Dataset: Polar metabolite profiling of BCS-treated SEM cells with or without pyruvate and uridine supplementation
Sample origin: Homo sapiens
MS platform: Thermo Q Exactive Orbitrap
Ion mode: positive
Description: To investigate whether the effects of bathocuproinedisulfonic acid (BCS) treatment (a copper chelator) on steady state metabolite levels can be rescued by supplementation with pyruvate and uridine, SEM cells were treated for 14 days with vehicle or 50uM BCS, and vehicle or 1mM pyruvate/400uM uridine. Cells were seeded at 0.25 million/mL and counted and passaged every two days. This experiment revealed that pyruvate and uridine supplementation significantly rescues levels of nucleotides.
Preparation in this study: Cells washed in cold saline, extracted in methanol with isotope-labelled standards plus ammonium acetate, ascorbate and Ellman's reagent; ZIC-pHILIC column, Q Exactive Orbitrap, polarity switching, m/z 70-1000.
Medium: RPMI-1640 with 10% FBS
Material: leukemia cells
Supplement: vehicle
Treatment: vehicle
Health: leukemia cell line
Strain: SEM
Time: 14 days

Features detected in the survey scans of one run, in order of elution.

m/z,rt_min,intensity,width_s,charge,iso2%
616.156,11.85,8.2e4,15,-,-
205.154,11.85,5.9e4,12,-,-
236.051,11.85,4.0e4,11,-,-
635.136,11.85,3.7e4,12,-,-
156.948,11.85,3.7e4,12,-,-
613.153,11.88,2.4e5,15,1,-
590.087,11.88,9.5e4,11,-,-
277.102,11.90,1.4e5,11,-,-
454.095,11.90,1.3e5,11,-,-
455.019,11.90,4.5e4,12,-,-
259.092,11.90,3.9e4,8,-,-
823.923,11.90,3.9e4,35,-,-
428.081,11.93,3.5e5,15,1,-
410.071,11.93,1.7e5,15,1,-
619.160,11.93,1.6e5,11,1,-
433.037,11.93,1.1e5,12,-,-
248.076,11.93,8.5e4,12,-,-
427.085,11.93,8.4e4,15,-,-
157.170,11.93,5.9e4,196,-,-
322.075,11.95,7.1e4,12,-,-
263.087,11.98,2.8e5,12,-,-
142.938,11.98,1.8e5,11,-,-
164.920,11.98,6.4e4,14,-,-
249.071,12.00,1.6e5,11,-,-
245.076,12.00,1.1e5,12,-,-
262.887,12.00,5.9e4,11,-,-
830.502,12.00,4.4e4,11,-,-
621.933,12.03,7.2e4,11,-,-
215.080,12.03,7.1e4,12,-,-
522.931,12.03,3.6e4,12,-,-
506.958,12.05,2.0e5,31,-,-
528.925,12.05,1.1e5,15,1,-
830.669,12.05,7.0e4,12,-,-
626.889,12.05,4.7e4,6,-,-
604.920,12.05,4.1e4,15,-,-
444.029,12.08,3.4e5,17,1,-
523.970,12.08,1.9e5,17,1,-
412.106,12.08,7.2e4,9,-,-
990.908,12.08,5.0e4,11,-,-
466.011,12.08,4.9e4,26,-,-
97.026,12.08,4.6e4,15,-,-
340.061,12.08,3.8e4,15,-,-
547.971,12.11,4.5e5,15,1,15
384.075,12.11,3.0e5,14,1,-
528.939,12.11,8.9e4,20,-,-
524.954,12.11,7.7e4,18,-,-
563.945,12.11,6.2e4,21,-,-
97.028,12.11,5.9e4,18,-,-
569.949,12.11,5.0e4,17,-,-
296.044,12.11,3.9e4,60,-,-
305.049,12.11,3.5e4,9,-,-
389.030,12.13,2.1e5,14,1,-
405.005,12.13,6.8e4,14,-,-
566.922,12.13,4.1e4,18,-,-
561.965,12.13,3.8e4,18,-,-
261.993,12.13,3.6e4,11,-,-
417.967,12.16,1.8e5,18,-,-
370.095,12.16,1.0e5,11,-,-
621.312,12.16,8.9e4,37,-,-
439.936,12.16,8.8e4,21,-,-
292.981,12.16,6.3e4,11,-,-
297.055,12.18,1.3e5,12,-,-
256.029,12.18,1.2e5,14,-,-
175.180,12.18,9.1e4,60,-,-
310.007,12.18,8.9e4,14,-,-
372.033,12.18,5.2e4,15,-,-
375.051,12.18,5.1e4,11,-,-
698.964,12.18,4.9e4,11,-,-
314.963,12.18,3.6e4,8,-,-
422.034,12.18,3.5e4,20,-,-
148.060,12.21,3.9e5,6,-,-
416.983,12.21,8.3e4,37,-,-
274.040,12.21,4.1e4,9,-,-
236.997,12.23,8.3e4,14,-,-
230.989,12.23,5.4e4,9,-,-
264.071,12.23,3.7e4,12,-,-
828.751,12.26,7.0e4,31,-,-
823.422,12.26,6.9e4,31,3,-
706.505,12.26,6.8e4,35,-,-
435.977,12.26,6.6e4,15,-,-
823.589,12.28,8.9e4,18,-,-
455.021,12.28,6.7e4,18,-,-
993.097,12.28,6.4e4,14,-,-
152.056,12.28,4.9e4,47,-,-
413.994,12.28,4.5e4,8,-,-
243.054,12.28,3.7e4,17,-,-
710.071,12.31,2.9e5,43,-,-
710.214,12.31,2.6e5,43,-,-
706.076,12.31,1.1e5,57,-,-
278.973,12.31,8.8e4,20,-,-
385.045,12.31,7.1e4,15,-,-
823.924,12.31,6.0e4,15,-,-
830.752,12.31,5.7e4,21,-,-
499.948,12.31,5.5e4,20,-,-
341.001,12.31,5.1e4,21,-,-
206.055,12.31,4.1e4,15,-,-
250.050,12.31,3.6e4,23,-,-
243.964,12.34,4.9e5,23,-,-
709.784,12.34,2.2e5,41,-,-
827.916,12.34,1.9e5,26,3,-
319.999,12.34,1.7e5,18,-,-
710.357,12.34,1.6e5,46,-,-
993.298,12.34,1.6e5,15,-,-
345.048,12.34,1.5e5,21,1,-
710.500,12.34,1.2e5,11,-,-
993.900,12.34,1.1e5,21,-,-
709.641,12.34,1.0e5,43,-,-
606.082,12.34,1.0e5,12,-,-
827.749,12.34,8.3e4,15,-,-
241.059,12.34,7.8e4,26,-,-
240.142,12.34,5.3e4,55,-,-
988.106,12.34,5.1e4,15,-,-
988.306,12.34,4.4e4,20,-,-
112.050,12.34,3.6e4,12,-,-
828.083,12.36,2.5e5,32,3,-
304.022,12.36,2.0e5,20,1,14
367.091,12.36,1.6e5,20,-,-
259.938,12.36,1.0e5,21,-,-
527.939,12.36,7.8e4,23,-,-
994.100,12.36,5.8e4,31,-,-
621.562,12.36,4.7e4,65,-,-
477.966,12.36,4.1e4,11,-,-
232.042,12.36,3.5e4,23,-,-
505.957,12.39,4.0e5,17,-,-
189.159,12.39,3.5e5,17,1,-
284.990,12.39,1.1e5,21,-,-
706.361,12.39,9.3e4,18,-,-
271.005,12.39,6.5e4,11,-,-
546.986,12.39,6.2e4,18,-,-
507.960,12.39,5.6e4,20,-,-
322.032,12.39,5.3e4,21,-,-
286.979,12.39,5.0e4,9,-,-
705.788,12.39,4.7e4,24,-,-
266.050,12.39,4.2e4,8,-,-
522.986,12.39,3.5e4,18,-,-
709.927,12.41,3.0e5,52,-,-
993.699,12.41,1.5e5,23,-,-
993.499,12.41,1.5e5,18,-,-
706.219,12.41,1.2e5,61,-,-
483.971,12.41,8.7e4,20,-,-
705.932,12.41,8.3e4,58,-,-
383.020,12.41,5.8e4,15,-,-
292.987,12.41,5.6e4,11,-,-
244.968,12.41,4.5e4,18,-,-
176.139,12.44,1.2e5,18,-,-
400.086,12.44,5.3e4,11,-,-
210.100,12.44,4.4e4,112,-,-
234.076,12.46,2.1e5,24,-,-
621.187,12.46,7.5e4,21,-,-
464.938,12.46,7.2e4,24,-,-
361.038,12.46,6.8e4,17,-,-
378.064,12.46,4.2e4,14,-,-
250.987,12.49,1.4e5,408,-,-
621.437,12.49,9.5e4,23,-,-
344.047,12.49,8.8e4,11,-,-
994.302,12.49,4.6e4,17,-,-
364.201,12.49,4.4e4,11,-,-
328.073,12.51,5.2e5,11,1,-
263.086,12.51,1.5e5,11,-,-
112.050,12.51,5.4e4,28,-,-
191.139,12.51,3.9e4,18,-,-
115.086,12.54,4.0e5,15,-,-
70.065,12.54,8.8e4,17,-,-
218.987,12.54,5.7e4,12,-,-
830.418,12.54,4.0e4,14,-,-
370.095,12.54,3.8e4,11,-,-
407.040,12.56,4.6e4,12,-,-
164.128,12.56,3.7e4,90,-,-
402.085,12.59,7.3e4,14,-,-
369.247,12.64,1.5e5,18,1,-
185.128,12.64,5.3e4,43,-,-
407.983,12.64,4.2e4,29,-,-
830.669,12.67,4.6e4,14,-,-
424.100,12.69,9.6e4,11,-,-
221.002,12.69,4.7e4,88,-,-
142.948,12.69,4.4e4,90,-,-
144.102,12.82,2.0e5,20,-,-
212.149,12.82,3.6e4,421,-,-
161.128,12.85,5.3e5,19,1,-
830.585,12.85,6.2e4,65,-,-
446.093,12.85,4.2e4,20,-,-
261.992,12.85,4.1e4,17,-,-
526.996,12.98,4.4e4,16,-,-
563.973,13.00,1.0e5,23,-,-
405.007,13.00,7.7e4,12,-,-
562.990,13.00,5.1e4,17,-,-
548.966,13.00,4.9e4,19,-,-
523.996,13.03,5.7e5,20,1,-
545.964,13.03,2.3e5,20,1,-
586.990,13.03,6.9e4,23,-,-
598.065,13.03,6.0e4,12,-,-
567.942,13.03,4.9e4,26,-,-
243.157,13.05,4.2e4,19,-,-
175.144,13.08,4.4e4,26,-,-
152.056,13.11,6.3e4,57,-,-
366.064,13.18,4.4e4,16,-,-
830.584,13.18,3.6e4,39,-,-
621.187,13.24,8.0e4,6,-,-
127.061,13.47,9.7e4,164,-,-
101.071,13.52,8.5e4,87,-,-
988.815,13.52,6.8e4,11,-,-
988.520,13.52,5.6e4,25,-,-
177.108,13.57,4.8e4,12,-,-
199.090,13.60,7.4e4,22,-,-
191.076,13.60,4.5e4,11,-,-
988.757,13.60,3.8e4,14,-,-
137.116,13.62,1.0e5,15,-,-
154.130,13.62,5.8e4,17,-,-
988.697,13.62,5.2e4,12,-,-
539.992,13.62,3.4e4,28,-,-
136.100,13.65,1.2e5,17,-,-
84.080,13.65,5.5e4,23,-,-
154.123,13.68,2.4e5,15,-,-
246.180,13.68,2.1e5,19,1,-
90.094,13.68,1.0e5,15,-,-
388.020,13.68,8.7e4,15,-,-
407.052,13.68,6.0e4,14,-,-
276.070,13.70,2.6e5,9,-,-
476.194,13.70,1.9e5,9,-,-
194.044,13.70,1.7e5,11,-,-
258.060,13.70,1.3e5,9,-,-
212.055,13.70,1.1e5,11,-,-
555.142,13.70,9.8e4,9,-,-
468.179,13.70,8.0e4,9,-,-
380.127,13.70,6.1e4,8,-,-
401.047,13.70,5.9e4,11,-,-
422.034,13.70,4.5e4,11,-,-
240.050,13.70,4.4e4,8,-,-
681.089,13.70,3.9e4,8,-,-
73.902,13.70,3.6e4,6,-,-
709.084,13.70,3.5e4,8,-,-
366.038,13.73,3.5e5,14,1,-
286.054,13.73,2.0e5,11,1,-
687.102,13.73,1.2e5,9,-,-
385.070,13.73,1.1e5,12,-,-
382.013,13.73,9.0e4,11,-,-
84.044,13.73,6.3e4,17,-,-
464.001,13.73,4.1e4,12,-,-
400.051,13.73,4.1e4,6,-,-
250.050,13.73,3.8e4,28,-,-
830.502,13.73,3.4e4,12,-,-
296.044,13.75,3.5e4,37,-,-
714.970,13.80,5.2e4,23,-,-
714.720,13.86,1.1e5,22,-,-
536.007,13.86,3.8e4,22,-,-
221.002,13.91,4.1e4,101,-,-
142.948,13.91,4.1e4,229,-,-
135.101,13.93,5.2e5,679,-,-
123.040,13.93,2.6e5,492,-,-
714.636,13.93,9.8e4,20,-,-
779.328,13.93,5.8e4,11,-,-
857.460,13.93,4.6e4,25,-,-
857.360,13.93,3.8e4,16,-,-
857.258,13.93,3.6e4,19,-,-
779.510,13.96,8.0e4,23,-,-
448.347,13.99,3.7e4,216,-,-
779.874,14.04,4.3e4,17,-,-
175.147,14.04,4.0e4,20,-,-
70.065,14.06,1.9e5,9,-,-
714.553,14.06,1.1e5,14,3,-
779.420,14.06,1.0e5,17,-,-
779.692,14.06,9.9e4,11,-,-
714.469,14.06,6.7e4,32,3,-
779.785,14.06,6.4e4,12,-,-
82.013,14.06,5.1e4,314,-,-
227.127,14.06,3.6e4,190,-,-
158.092,14.09,3.4e5,23,-,-
130.097,14.09,2.6e5,18,-,-
218.186,14.09,1.8e5,51,-,-
185.118,14.09,1.4e5,14,-,-
116.070,14.09,1.4e5,29,-,-
779.602,14.09,1.1e5,9,-,-
253.096,14.09,6.7e4,26,-,-
366.064,14.09,5.7e4,17,-,-
125.096,14.09,4.0e4,440,-,-
384.293,14.09,3.6e4,259,-,-
74.023,14.09,3.6e4,18,-,-
349.228,14.09,3.5e4,9,-,-
176.116,14.11,5.7e5,22,1,-
157.108,14.11,5.9e4,18,-,-
261.241,14.11,4.3e4,446,-,-
237.080,14.11,3.8e4,18,-,-
381.218,14.11,3.6e4,9,-,-
124.041,14.11,3.4e4,307,-,-
197.100,14.14,5.1e5,18,1,-
184.129,14.14,2.1e5,22,-,-
219.082,14.14,2.0e5,18,-,-
238.114,14.14,7.6e4,18,-,-
175.106,14.14,6.6e4,14,-,-
371.210,14.14,5.7e4,11,-,-
213.074,14.14,5.2e4,20,-,-
219.108,14.14,4.6e4,22,-,-
235.056,14.14,4.6e4,18,-,-
122.084,14.14,3.9e4,22,-,-
167.103,14.17,1.2e5,20,-,-
185.133,14.17,8.4e4,14,-,-
75.075,14.17,8.3e4,20,-,-
229.090,14.17,7.5e4,18,-,-
179.090,14.17,7.5e4,20,-,-
175.059,14.17,6.4e4,17,-,-
558.983,14.17,6.2e4,15,-,-
759.212,14.17,3.8e4,188,-,-
175.110,14.19,2.5e5,25,-,-
207.109,14.19,2.1e5,18,-,-
175.112,14.19,2.0e5,26,-,-
187.131,14.19,7.7e4,20,-,-
580.952,14.19,6.5e4,15,-,-
126.055,14.19,4.3e4,162,-,-
211.132,14.19,3.6e4,334,-,-
457.301,14.19,3.4e4,48,-,-
185.135,14.22,1.2e5,22,-,-
138.105,14.22,1.1e5,22,-,-
175.180,14.22,9.7e4,28,-,-
185.120,14.22,7.7e4,15,-,-
125.038,14.22,4.6e4,295,-,-
684.194,14.22,4.1e4,154,-,-
294.226,14.22,3.5e4,415,-,-
779.328,14.24,3.7e4,26,-,-
611.178,14.24,3.5e4,417,-,-
175.128,14.27,1.1e5,22,-,-
175.130,14.27,6.6e4,20,-,-
175.132,14.27,3.9e4,20,-,-
185.123,14.32,1.6e5,9,-,-
539.992,14.32,5.1e4,39,-,-
428.034,14.40,4.7e4,16,-,-
745.940,14.48,3.9e4,16,-,-
723.969,14.50,5.0e4,16,-,-
828.250,14.53,8.7e4,33,-,-
709.641,14.55,4.5e4,84,-,-
189.134,14.58,1.2e5,19,-,-
714.720,14.58,4.2e4,9,-,-
186.148,14.63,4.0e4,437,-,-
521.062,14.66,8.8e4,16,-,-
710.500,14.76,3.9e4,39,-,-
234.133,14.89,1.8e5,490,-,-
172.133,15.05,1.8e5,506,-,-
230.174,15.05,3.5e4,203,-,-
322.908,15.10,3.7e4,221,-,-
431.381,15.13,3.9e4,108,-,-
223.096,15.15,3.4e4,414,-,-
87.104,15.18,4.7e4,115,-,-
257.932,15.20,1.4e5,16,-,-
710.357,15.26,6.4e4,19,-,-
262.887,15.26,5.9e4,19,-,-
456.936,15.28,1.3e5,19,-,-
475.968,15.28,3.7e4,16,-,-
993.298,15.28,3.4e4,16,-,-
434.953,15.28,3.4e4,17,-,-
400.252,15.28,3.4e4,176,-,-
429.998,15.31,6.4e4,16,-,-
134.056,15.31,6.1e4,50,-,-
116.045,15.33,1.0e5,48,-,-
180.044,15.46,5.0e4,288,-,-
276.194,15.54,4.6e4,148,-,-
253.179,15.59,4.4e4,443,-,-
168.138,15.59,3.9e4,443,-,-
72.081,15.62,2.4e5,279,-,-
89.107,15.62,2.2e5,263,-,-
182.165,15.62,8.1e4,453,-,-
296.044,15.62,6.1e4,81,-,-
464.370,15.62,4.0e4,142,-,-
273.253,15.62,3.9e4,109,-,-
798.991,15.85,4.7e4,22,-,-
155.106,15.90,8.7e4,471,-,-
164.066,15.93,1.9e5,446,-,-
158.117,15.93,4.6e4,449,-,-
173.117,16.03,3.5e4,209,-,-
109.101,16.06,3.6e4,444,-,-
346.980,16.48,3.8e4,86,-,-
122.006,16.50,3.8e4,234,-,-
311.943,16.61,5.5e4,119,-,-
375.935,16.63,7.2e4,133,-,-
158.165,16.66,2.8e5,86,-,-
367.091,16.66,4.4e4,95,-,-
233.967,16.69,5.6e4,119,-,-
141.051,16.71,4.6e4,207,-,-
256.983,16.71,4.5e4,120,-,-
257.967,16.79,3.7e4,170,-,-
280.982,16.82,3.6e4,170,-,-
166.064,16.82,3.6e4,211,-,-
221.016,16.92,3.8e4,136,-,-
274.993,16.95,5.0e4,142,-,-
143.039,16.97,1.5e5,123,-,-
351.935,16.97,9.6e4,125,-,-
378.898,16.97,4.2e4,131,-,-
277.199,17.08,3.6e4,443,-,-
164.929,17.08,3.5e4,59,-,-
198.000,17.16,6.5e4,141,-,-
452.879,17.16,5.5e4,113,-,-
273.959,17.23,4.8e4,83,-,-
191.127,17.29,8.6e4,464,-,-
197.016,17.31,8.5e4,119,-,-
165.087,17.36,2.5e5,36,-,-
274.943,17.42,4.0e4,83,-,-
374.901,17.44,1.5e5,91,-,-
438.839,17.44,4.2e4,64,-,-
297.958,17.52,6.8e4,123,-,-
440.941,17.52,5.2e4,17,-,-
422.863,17.52,4.0e4,36,-,-
119.039,17.52,3.9e4,105,-,-
